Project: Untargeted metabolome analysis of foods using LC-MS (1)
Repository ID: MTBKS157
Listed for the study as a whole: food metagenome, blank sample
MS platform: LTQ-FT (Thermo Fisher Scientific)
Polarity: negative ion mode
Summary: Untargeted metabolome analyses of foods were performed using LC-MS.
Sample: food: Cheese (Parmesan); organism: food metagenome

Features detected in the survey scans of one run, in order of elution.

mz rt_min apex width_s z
613.769 13.32 4.0e4 9 -
242.078 13.32 3.8e4 9 -
936.417 13.32 3.1e4 7 -
552.394 13.32 2.7e4 7 -
1380.949 13.32 2.4e4 17 -
879.362 13.32 2.0e4 7 -
394.575 13.32 2.0e4 13 -
1104.767 13.32 1.8e4 5 -
920.645 13.32 1.8e4 9 -
613.756 13.32 1.6e4 17 -
690.472 13.32 1.4e4 20 -
738.268 13.35 6.8e4 7 -
964.838 13.35 6.7e4 11 -
962.253 13.35 6.3e4 11 -
959.681 13.35 5.4e4 11 -
256.094 13.35 5.1e4 7 -
784.313 13.35 5.0e4 7 -
560.322 13.35 4.8e4 11 -
789.145 13.35 4.6e4 9 -
911.423 13.35 4.6e4 5 -
435.173 13.35 4.4e4 5 -
405.152 13.35 4.2e4 9 -
277.086 13.35 4.2e4 7 -
673.224 13.35 3.7e4 11 -
675.758 13.35 3.6e4 11 -
847.082 13.35 3.6e4 11 -
215.067 13.35 3.4e4 7 -
937.401 13.35 3.1e4 7 -
789.130 13.35 3.1e4 11 -
544.273 13.35 3.1e4 7 -
916.354 13.35 3.0e4 9 -
671.964 13.35 2.9e4 11 -
714.257 13.35 2.9e4 5 -
615.801 13.35 2.9e4 11 -
185.057 13.35 2.8e4 9 -
846.085 13.35 2.8e4 11 -
966.136 13.35 2.8e4 11 -
424.931 13.35 2.8e4 9 -
571.240 13.35 2.7e4 9 -
483.728 13.35 2.7e4 11 -
